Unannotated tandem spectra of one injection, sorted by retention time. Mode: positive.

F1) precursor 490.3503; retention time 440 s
85.1002 4
89.0588 7
171.1428 10
175.0978 6
221.1331 5
239.2370 8
283.2651 100
284.2638 15
285.2707 7
488.3040 19

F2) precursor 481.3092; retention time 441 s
85.1028 5
89.0595 15
133.0858 21
175.0945 3
177.1122 7
199.1257 4
221.1359 6
283.2629 95
284.2667 14
481.3070 100

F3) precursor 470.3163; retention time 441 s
83.0867 12
89.0581 11
95.0865 7
137.1340 8
232.1325 8
239.2416 13
283.2188 6
283.2645 100
284.2693 24
470.3214 18

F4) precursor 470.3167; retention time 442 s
89.0608 15
95.0800 6
133.0840 6
134.0894 4
144.0580 4
166.0893 5
177.1136 5
239.2386 7
283.2628 100
284.2676 26

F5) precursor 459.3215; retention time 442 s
80.0540 5
89.0587 19
90.0617 5
124.0804 5
133.0854 41
177.1118 15
221.1300 5
283.2639 100
284.2701 15
457.3472 5

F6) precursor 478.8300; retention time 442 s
89.0576 7
123.1165 5
133.0855 9
177.1107 7
195.1304 4
199.1277 5
199.1715 3
283.2647 100
284.2653 7
315.3195 3

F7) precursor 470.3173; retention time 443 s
83.0875 6
89.0588 6
123.1185 5
133.0851 5
239.2416 10
283.2642 100
284.2640 33
285.2719 6
467.3818 8
470.3176 12

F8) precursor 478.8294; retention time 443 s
89.0616 15
122.0639 8
133.0852 23
230.1570 7
239.2398 13
255.2325 19
282.9904 6
283.2631 100
295.2458 6
475.2042 6

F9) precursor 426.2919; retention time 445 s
140.1492 100
163.0778 67
174.1274 62
175.0935 49
218.1638 76
239.2327 93
322.3035 58
327.2674 64
341.3287 51
366.3025 89

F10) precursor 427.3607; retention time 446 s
85.1071 13
137.0505 13
163.1202 12
165.0926 100
166.0978 22
177.0912 28
191.0935 11
283.2668 21
425.2937 40
427.3571 57

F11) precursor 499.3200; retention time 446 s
121.1004 93
131.0717 70
146.0952 61
177.1151 100
243.1642 91
261.2559 65
283.2634 88
321.2785 63
457.2848 91
497.3435 74

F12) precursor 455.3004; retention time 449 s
87.0442 10
135.1203 7
291.2272 7
317.2866 7
340.3025 7
367.0108 9
391.3357 7
437.3113 8
452.5245 7
455.3010 100

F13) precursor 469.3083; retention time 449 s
89.0636 3
133.0852 4
149.1355 2
188.0690 3
257.0443 2
283.2496 3
309.2825 5
466.5322 5
467.5226 3
469.3145 100

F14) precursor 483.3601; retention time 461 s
88.0421 5
117.0909 8
133.0865 10
177.1110 5
241.1207 7
322.1040 5
324.3302 7
471.7839 5
481.2640 6
481.3484 100

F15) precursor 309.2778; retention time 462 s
87.0417 6
109.1026 6
113.0593 7
193.0563 6
201.8606 6
232.8922 11
268.3019 8
270.2810 10
284.1072 7
309.2815 100

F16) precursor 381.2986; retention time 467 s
81.0685 8
181.1701 9
199.1635 10
224.0776 8
244.0553 7
338.3407 16
358.2044 7
363.3184 7
364.3458 7
381.2997 100

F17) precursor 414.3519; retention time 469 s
119.0840 8
151.0742 100
152.0794 11
173.1373 11
191.1056 25
205.1227 15
255.2122 36
273.2180 9
412.3674 8
414.3474 9

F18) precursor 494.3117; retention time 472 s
89.0592 11
98.9865 9
133.0849 23
177.1149 16
199.1660 7
297.2816 12
298.2804 6
311.2938 100
312.3001 19
494.3105 22

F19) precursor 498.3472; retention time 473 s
89.0592 20
133.0855 28
177.1129 20
265.1586 5
311.2963 100
312.2997 17
313.3089 6
495.3247 20
495.8268 24
498.3540 8

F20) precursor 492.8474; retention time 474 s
80.0555 4
87.0415 6
89.0598 18
102.0671 4
133.0872 19
177.1136 10
221.1364 5
267.2700 4
311.2955 100
312.2982 23

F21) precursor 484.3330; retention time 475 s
85.1031 4
89.0592 11
90.0636 4
133.0858 7
175.1002 4
249.2573 4
267.2661 7
311.2943 100
312.2966 23
313.3079 6

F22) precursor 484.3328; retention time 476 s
81.0715 5
89.0590 6
97.1040 5
144.0822 6
232.1254 5
254.1418 6
267.2575 5
311.2963 100
312.2961 30
464.4099 6

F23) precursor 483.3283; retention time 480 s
245.1771 10
257.2497 12
267.1678 10
307.1544 11
326.8768 16
361.2583 10
386.8112 9
432.7828 13
480.5446 10
483.3340 100

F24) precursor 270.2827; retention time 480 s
83.0863 60
85.1022 83
111.1079 63
139.0976 51
151.1428 66
192.0940 60
199.0122 100
210.1136 54
212.8567 69
230.2495 69

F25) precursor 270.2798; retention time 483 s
84.0790 6
85.1011 6
95.0856 5
111.0423 5
161.0993 4
189.0712 6
189.1237 7
201.2015 4
270.2817 100

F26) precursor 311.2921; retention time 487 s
81.0657 1
83.0865 1
116.1081 1
167.1804 1
193.1295 1
225.1834 1
270.2799 3
293.2087 1
309.3152 3
311.2947 100

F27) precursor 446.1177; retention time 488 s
150.0457 11
165.0913 100
240.0997 10
283.2625 15
311.2994 26
359.0257 35
360.0291 19
361.0234 11
429.0852 28
432.0631 11

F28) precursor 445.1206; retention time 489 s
91.0559 17
165.0905 100
167.0578 13
205.1205 12
311.2966 25
359.0283 45
427.3519 11
428.3609 17
429.0931 19
443.2963 13

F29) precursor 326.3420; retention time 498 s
89.0601 53
123.1230 26
153.1267 47
153.1646 29
178.0735 37
283.1553 26
284.3070 63
310.1870 29
310.3116 29
324.3215 100

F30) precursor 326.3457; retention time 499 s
119.0888 7
177.1132 5
193.1959 6
250.9872 7
252.9949 5
261.8922 6
284.2928 10
310.3178 5
324.3296 16
326.3452 100

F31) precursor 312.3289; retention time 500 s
116.1107 4
131.9826 5
144.1349 3
158.0376 5
170.1493 3
251.2397 3
271.2964 5
312.3274 100

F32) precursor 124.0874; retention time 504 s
83.0592 6
124.0872 100

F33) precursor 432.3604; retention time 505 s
98.9840 100
116.9951 26
164.0806 14
191.1061 44
192.1126 10
213.0017 8
217.0116 8
267.1742 10
391.8394 9
432.3609 58

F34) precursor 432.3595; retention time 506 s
98.9842 100
116.9947 10
151.0755 21
164.0810 18
172.1043 7
175.0721 8
189.0920 9
191.1062 55
192.1060 10
432.3563 78

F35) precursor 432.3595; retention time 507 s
98.9839 100
116.9937 10
135.0816 5
151.0777 8
164.0882 5
191.1076 25
197.0110 3
213.0048 7
414.3477 6
432.3624 24

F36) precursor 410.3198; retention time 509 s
91.0624 17
151.0745 41
163.0743 17
175.1154 16
176.0852 15
177.0844 16
191.1070 33
283.2592 16
408.3414 20
410.3181 100

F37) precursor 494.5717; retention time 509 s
116.9939 7
162.9123 7
234.1735 7
239.1497 9
279.8222 8
283.2580 8
389.8991 9
433.3372 7
491.4352 8
494.5679 100

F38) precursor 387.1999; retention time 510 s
95.0818 7
169.0373 9
338.3408 7
339.3414 6
371.2397 8
371.3278 11
371.3721 6
385.2573 41
385.3434 13
387.2016 100

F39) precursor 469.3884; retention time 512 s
171.1366 2
208.0678 3
227.2086 3
299.2577 3
466.5373 3
467.2511 4
467.2933 3
467.3316 12
467.5368 8
469.3862 100

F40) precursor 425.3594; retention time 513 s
87.0474 8
121.0970 10
147.1186 8
165.0658 9
195.1203 8
220.1721 12
314.3215 11
323.1528 8
423.3596 15
425.3568 100

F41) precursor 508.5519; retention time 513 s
89.0601 4
117.0905 13
175.1325 5
256.2713 5
284.2939 6
311.3040 7
506.3465 4
506.4946 3
506.5576 6
508.5466 100

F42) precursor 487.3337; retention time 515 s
169.9379 9
263.0856 22
264.0849 9
319.1453 34
375.2066 41
376.2113 11
431.2674 54
432.2729 15
443.2338 9
487.3364 100

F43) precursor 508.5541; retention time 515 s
89.0573 2
174.1244 2
175.1348 4
227.2002 4
233.1727 2
256.2659 5
284.2962 8
311.2969 6
498.8004 2
508.5466 100

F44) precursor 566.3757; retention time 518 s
117.0563 11
117.0908 14
199.1708 19
227.1997 47
281.2974 12
282.2784 20
310.3161 17
311.3017 15
563.9074 11
566.3726 100

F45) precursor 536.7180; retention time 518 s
117.0899 32
142.0266 17
175.1320 41
255.2372 16
281.2896 20
282.2813 100
283.2819 38
292.2186 16
355.0671 27
356.0735 15

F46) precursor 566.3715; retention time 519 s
133.0878 8
175.1290 8
227.2009 19
282.2818 20
283.2772 7
310.3089 15
563.3801 8
563.5079 8
564.4035 9
566.3732 100

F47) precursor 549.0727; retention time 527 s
117.0901 95
146.1150 44
175.1314 100
199.1732 31
227.2083 56
233.1777 24
241.8900 20
245.1566 21
298.3503 23
311.2962 65

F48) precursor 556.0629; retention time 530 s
117.0915 100
173.1308 18
175.1337 64
176.1356 20
186.1247 44
215.1481 27
244.1658 18
291.2147 26
553.3443 24
554.4366 17

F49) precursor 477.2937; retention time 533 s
98.9837 64
253.0429 16
309.1053 56
310.1085 17
365.1680 100
366.1682 22
383.1789 22
421.2323 62
435.3586 9
475.2895 11

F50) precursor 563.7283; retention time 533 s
117.0929 14
175.1327 17
282.2798 44
283.2643 15
309.0654 12
310.3123 38
560.4058 13
560.4797 20
561.3237 100
561.3918 27

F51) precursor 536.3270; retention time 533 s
87.0461 17
198.9098 30
223.0625 12
253.0401 14
281.2949 22
282.2793 100
285.0097 13
299.3036 27
533.3172 12
534.5618 15

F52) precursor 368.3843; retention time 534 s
167.0560 84
172.1801 74
200.2019 87
203.1818 81
208.1814 84
226.2122 100
256.2622 100
308.1524 81
349.3105 77
366.3721 84

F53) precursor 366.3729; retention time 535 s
87.0413 13
133.0868 9
143.0849 9
175.1370 10
199.1780 9
221.0207 10
279.2223 12
349.3013 13
349.3517 19
366.3756 100

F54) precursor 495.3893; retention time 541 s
88.9161 11
98.9834 100
133.0920 10
187.0364 10
256.2365 11
267.1779 11
301.9327 9
341.2982 9
435.3633 25
457.3323 15

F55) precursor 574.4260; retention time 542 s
115.0752 15
117.0912 100
146.1116 13
175.1335 30
186.1248 32
215.1450 17
233.1783 37
282.2847 14
334.2429 15
571.4165 30

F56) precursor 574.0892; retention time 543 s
81.0309 22
108.0872 16
117.0919 100
175.1332 35
186.1267 43
215.1505 29
233.1768 49
273.1862 15
291.2165 14
349.2543 15

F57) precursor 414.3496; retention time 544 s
137.0933 9
150.0707 9
151.0740 99
161.0601 9
177.1659 11
191.1099 18
206.1188 9
339.2631 20
366.3645 11
414.3501 100

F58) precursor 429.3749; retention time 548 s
165.0911 40
166.0942 9
173.0995 4
177.0896 6
205.1258 11
217.1158 6
236.0527 5
359.2923 5
427.3019 58
429.3759 100

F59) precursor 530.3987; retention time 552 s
164.0843 20
165.0909 78
166.0957 7
205.1180 6
430.3277 7
430.3809 100
431.3855 49
485.3091 5
510.4769 7
528.5042 7

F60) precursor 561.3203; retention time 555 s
281.2999 13
282.2805 100
299.3058 11
309.3252 25
310.3083 73
327.3388 15
515.3388 13
559.3827 70
559.5270 9
561.3231 67

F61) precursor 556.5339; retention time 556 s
99.0808 7
124.0855 16
261.1685 8
520.5167 11
538.5180 41
539.5292 16
553.8442 15
554.3492 12
554.4321 25
556.5322 100

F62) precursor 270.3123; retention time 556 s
128.0668 50
221.7548 100
229.0662 41
244.0674 48

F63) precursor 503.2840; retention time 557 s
117.0964 7
165.0910 5
179.0711 4
195.0016 4
267.1775 4
338.7232 9
387.3147 5
459.3831 4
501.3434 12
503.2816 100

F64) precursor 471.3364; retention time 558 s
133.1037 79
195.1177 85
199.0421 91
241.1559 82
273.2588 91
276.0517 97
426.4037 85
468.4164 82
469.2778 76
469.3405 100

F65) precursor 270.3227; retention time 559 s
85.1002 86
99.1163 65
100.0750 76
110.0614 76
140.0580 86
158.1091 100
186.1270 76
236.1632 55
237.2028 93
253.1445 93

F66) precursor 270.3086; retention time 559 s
85.1001 70
90.0451 60
101.0731 60
114.0559 85
134.1083 100
183.1638 55
197.1512 62

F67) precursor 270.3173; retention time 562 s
210.2300 7
270.3175 100

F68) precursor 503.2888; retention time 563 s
162.9075 8
164.0911 9
165.0956 10
330.2694 10
358.9872 8
389.2595 8
457.2782 13
501.3472 10
501.5280 11
503.2851 100

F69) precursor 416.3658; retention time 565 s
119.0855 4
123.0799 7
150.0672 9
151.0760 79
152.0784 22
164.0830 7
177.0931 10
191.1075 18
205.1243 4
416.3637 100

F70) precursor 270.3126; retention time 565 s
84.0870 4
86.1040 5
141.1604 6
186.1870 4
270.3162 100

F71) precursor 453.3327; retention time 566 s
98.9840 8
139.0736 8
172.0605 7
187.0370 22
188.0439 6
205.0492 11
212.9804 8
283.0845 7
451.2124 11
453.3346 100

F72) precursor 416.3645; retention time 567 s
122.0736 3
135.0808 2
150.0666 10
151.0754 58
152.0802 11
177.0877 6
191.1070 14
205.1221 6
206.1325 2
416.3653 100

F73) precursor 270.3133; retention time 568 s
82.9885 97
116.0686 100
116.1042 50
156.0126 75
172.0902 69

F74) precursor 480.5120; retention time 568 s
116.9905 7
123.1212 7
166.1252 8
204.0767 8
233.1730 12
257.2731 9
311.1422 8
342.7983 7
478.4396 7
480.5179 100

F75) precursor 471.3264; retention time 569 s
233.0795 8
261.2150 7
267.7507 8
283.2812 7
303.1339 7
469.2228 13
469.2593 8
469.3231 16
469.4185 10
471.3281 100

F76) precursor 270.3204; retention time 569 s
85.1006 96
100.0762 65
224.1319 81
231.1144 88
237.1774 100

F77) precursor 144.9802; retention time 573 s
104.0449 5
121.9675 100
123.9699 3
127.0381 5
131.9623 6
144.9813 30

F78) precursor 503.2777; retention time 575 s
86.0945 4
227.1994 5
255.2385 4
268.2942 4
315.0838 5
357.2761 4
457.2810 13
501.3348 28
501.4288 5
503.2826 100

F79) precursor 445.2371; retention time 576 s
135.1134 5
163.1456 4
177.1665 5
276.8753 4
353.2302 5
399.2225 4
427.3387 4
443.2917 32
443.3337 16
445.2422 100

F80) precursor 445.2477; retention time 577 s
135.1171 15
167.0521 16
187.1474 17
239.1948 30
277.0832 18
321.3189 23
357.1825 15
400.2480 15
443.2713 52
443.3369 100

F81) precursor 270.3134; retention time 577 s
85.0950 3
92.0448 4
98.1011 3
152.1181 5
193.1125 4
249.0056 4
258.8265 2
270.3165 100

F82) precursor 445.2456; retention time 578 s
81.0691 16
139.0752 16
175.1046 21
180.1777 19
233.0842 24
239.1654 23
327.1748 19
399.2350 54
443.3046 62
443.3329 100

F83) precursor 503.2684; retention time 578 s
233.0350 35
298.1565 37
339.3058 43
399.1764 42
416.2157 37
457.2668 37
500.4945 48
501.3244 62
501.3568 100
501.3974 45

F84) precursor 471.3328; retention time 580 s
98.9793 9
163.0763 9
329.1791 10
358.0445 12
452.3630 7
468.5494 13
468.8507 9
469.2857 8
469.5465 7
471.3319 100

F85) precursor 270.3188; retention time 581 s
85.1016 12
99.1147 3
144.0751 4
200.1035 4
213.0572 4
270.3154 100

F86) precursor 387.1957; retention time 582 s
101.0863 6
121.0643 4
168.0739 3
217.9236 4
285.9509 4
294.2934 3
341.1951 12
385.1716 4
385.2577 23
387.1993 100

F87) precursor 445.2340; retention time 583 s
184.0752 20
196.9257 20
341.1653 20
341.1885 26
372.2325 18
399.2418 36
427.2201 19
442.0887 23
443.2992 100
443.3373 65

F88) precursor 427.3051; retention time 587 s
85.0298 7
87.0430 8
95.0862 15
166.0936 8
285.2003 13
357.6913 7
382.4163 11
404.9909 7
424.4476 8
427.3069 100

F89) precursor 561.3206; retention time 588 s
281.2959 7
282.2828 16
310.3105 12
327.3356 5
515.3259 6
558.1893 6
559.3769 52
559.4681 5
559.5234 10
561.3243 100

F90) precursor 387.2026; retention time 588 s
90.9753 4
170.0587 4
216.9247 5
283.1493 3
318.9854 5
339.3411 6
341.1974 8
342.1986 4
385.2617 22
387.1994 100

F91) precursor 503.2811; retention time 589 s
145.1025 5
254.2819 5
311.2875 4
336.2213 5
399.2615 7
457.2737 13
501.3241 5
501.3624 8
501.3971 7
503.2821 100

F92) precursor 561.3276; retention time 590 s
133.0667 5
282.2829 12
299.3151 6
310.3113 26
457.2761 6
515.3137 12
516.3303 7
559.3815 100
559.5173 33
561.3237 94

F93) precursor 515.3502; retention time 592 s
201.1631 4
303.1411 4
312.2949 4
475.3998 4
489.8227 5
497.2667 3
512.3725 6
512.4545 3
513.2411 3
515.3552 100

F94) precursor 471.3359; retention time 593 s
400.9713 6
424.3350 9
425.3641 4
427.2245 4
468.2700 4
468.5139 9
469.2082 4
469.2658 4
469.4212 4
471.3306 100

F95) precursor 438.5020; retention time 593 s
87.0454 4
98.9839 100
116.9942 6
165.0952 3
203.1172 5
216.1062 4
230.9950 4
319.1895 4
394.9953 4
438.5014 97

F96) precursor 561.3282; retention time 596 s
109.1048 7
227.1230 6
264.2710 18
282.2798 20
310.3174 10
515.3221 16
546.5138 7
559.3791 67
559.5204 25
561.3281 100

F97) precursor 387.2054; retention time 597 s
80.9462 29
121.1034 27
195.1091 21
247.0957 19
339.3532 22
341.1948 85
342.1895 49
368.2916 30
372.8533 30
385.2552 100

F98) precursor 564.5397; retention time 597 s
264.2686 61
282.2777 24
283.2869 16
310.3202 38
327.3354 14
499.3794 14
546.5193 15
561.3210 100
562.3254 45
562.3785 15

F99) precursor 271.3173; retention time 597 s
82.9429 20
90.0525 14
107.0606 20
197.0092 15
252.2454 26
255.1673 29
255.2547 18
271.3210 100

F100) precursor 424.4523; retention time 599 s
85.0984 3
90.9726 3
172.1739 3
200.1732 3
200.2047 5
201.0469 2
256.0811 2
286.0366 3
377.3240 3
424.4541 100

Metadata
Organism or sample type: Homo sapiens
MS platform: maXis impact HD
Run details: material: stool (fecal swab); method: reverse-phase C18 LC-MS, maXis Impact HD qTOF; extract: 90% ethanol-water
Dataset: American Gut Phase 1 - Metabolomics
